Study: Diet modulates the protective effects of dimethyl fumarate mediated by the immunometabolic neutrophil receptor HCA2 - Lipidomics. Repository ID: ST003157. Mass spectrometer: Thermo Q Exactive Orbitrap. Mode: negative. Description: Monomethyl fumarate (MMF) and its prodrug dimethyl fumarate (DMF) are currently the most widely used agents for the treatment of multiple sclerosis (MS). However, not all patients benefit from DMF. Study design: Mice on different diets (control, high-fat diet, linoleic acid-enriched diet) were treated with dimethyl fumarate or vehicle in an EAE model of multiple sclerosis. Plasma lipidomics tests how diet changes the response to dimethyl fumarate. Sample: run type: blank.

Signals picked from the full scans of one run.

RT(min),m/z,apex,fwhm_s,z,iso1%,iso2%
9.99,1666.961,2.6e4,19,-,-,-
9.99,1245.421,2.4e4,11,-,-,-
9.99,680.857,1.8e4,15,-,-,-
10.01,844.522,6.6e4,12,-,-,-
10.01,923.475,6.5e4,12,1,74,-
10.01,991.462,6.5e4,12,1,58,48
10.01,998.491,6.1e4,10,1,64,-
10.01,907.499,6.0e4,10,-,-,-
10.01,1199.485,5.9e4,8,-,-,-
10.01,1043.471,5.6e4,10,-,-,-
10.01,1175.436,5.4e4,12,1,68,48
10.01,927.527,5.3e4,10,-,-,-
10.01,912.509,5.2e4,12,-,-,-
10.01,975.486,5.1e4,10,-,-,-
10.01,859.543,4.8e4,8,-,-,-
10.01,1311.412,4.6e4,12,-,-,-
10.01,1131.492,3.8e4,11,-,-,-
10.01,1202.454,3.2e4,13,-,-,-
10.01,1196.428,2.8e4,12,-,-,-
10.21,809.852,3.4e4,13,-,-,-
10.21,664.885,2.0e4,8,-,-,-
10.23,678.345,7.4e4,15,-,-,-
10.23,1294.901,7.2e4,7,1,85,-
10.23,1519.137,7.2e4,6,1,120,-
10.23,1096.759,6.2e4,7,-,-,-
10.23,1037.704,6.0e4,7,-,-,-
10.23,656.298,6.0e4,10,-,-,-
10.23,704.283,5.1e4,8,-,-,-
10.23,600.277,5.0e4,10,-,-,-
10.23,866.502,4.2e4,10,-,-,-
10.23,638.329,4.1e4,11,-,-,-
10.23,1066.731,3.9e4,9,-,-,-
10.23,767.584,3.0e4,10,-,-,-
10.23,297.153,2.6e4,25,-,-,-
10.23,600.855,1.8e4,19,-,-,-
10.25,1038.707,6.7e4,7,-,-,-
10.25,1510.113,6.3e4,6,-,-,-
10.25,592.300,5.5e4,12,-,-,-
10.25,1090.742,5.3e4,12,-,-,-
10.25,945.792,5.0e4,7,-,-,-
10.25,714.312,5.0e4,6,-,-,-
10.25,1047.732,4.8e4,11,-,-,-
10.25,601.271,4.8e4,10,-,-,-
10.25,970.825,4.5e4,10,-,-,-
10.25,920.807,4.5e4,9,-,-,-
10.25,1559.479,4.3e4,15,-,-,-
10.25,932.825,3.7e4,13,-,-,-
10.25,668.315,3.4e4,16,-,-,-
10.25,956.867,3.4e4,11,-,-,-
10.25,816.833,3.4e4,12,-,-,-
10.25,802.820,3.2e4,16,-,-,-
10.25,408.907,2.7e4,17,-,-,-
10.25,852.818,2.6e4,12,-,-,-
10.25,980.778,2.5e4,11,-,-,-
10.25,601.342,2.4e4,9,-,-,-
10.25,326.188,2.3e4,16,-,-,-
10.25,446.907,2.2e4,12,-,-,-
10.27,942.851,6.6e4,12,-,-,-
10.27,1000.811,5.4e4,11,-,-,-
10.27,766.862,4.5e4,12,-,-,-
10.27,311.202,4.1e4,13,-,-,-
10.27,848.864,3.3e4,11,-,-,-
10.27,870.806,3.1e4,17,-,-,-
10.27,619.292,3.0e4,9,-,-,-
10.27,1065.996,2.6e4,28,-,-,-
10.27,654.858,2.2e4,13,-,-,-
10.30,1010.841,4.6e4,13,-,-,-
10.30,1064.813,4.6e4,10,-,-,-
10.30,708.828,3.6e4,11,-,-,-
10.30,1068.796,3.5e4,7,-,-,-
10.30,938.795,3.4e4,10,-,-,-
10.30,834.850,2.8e4,13,-,-,-
10.30,820.892,2.3e4,13,-,-,-
10.30,892.809,2.3e4,13,-,-,-
10.30,340.204,1.9e4,18,-,-,-
10.33,543.443,5.7e4,10,-,-,-
10.33,877.840,2.6e4,15,-,-,-
10.33,976.770,2.0e4,8,-,-,-
10.33,409.312,1.9e4,8,-,-,-
10.33,637.303,1.9e4,11,-,-,-
10.35,514.391,5.8e4,8,1,46,-
10.35,1546.468,2.2e4,5,-,-,-
10.35,587.394,2.0e4,12,-,-,-
10.39,657.302,3.1e4,17,-,-,-
10.39,679.351,2.6e4,8,-,-,-
10.46,663.572,3.6e4,18,-,-,-
10.48,487.382,6.7e4,10,1,35,-
10.60,967.436,1.9e4,12,1,50,45
10.68,810.676,2.4e4,15,1,58,-
11.11,561.457,1.8e4,11,1,40,-
11.13,471.388,3.7e4,9,1,31,-
11.28,598.521,7.6e4,11,1,35,7
11.28,571.502,5.0e4,11,1,38,31
11.36,545.461,2.2e4,11,1,40,-
11.44,487.383,2.1e4,12,1,28,-
11.51,608.457,2.0e4,10,1,40,-
11.71,667.520,1.8e4,11,1,38,-
12.39,677.520,3.9e4,10,1,51,12
12.42,527.450,5.9e4,12,1,38,-
13.34,1000.819,2.0e4,24,-,-,-
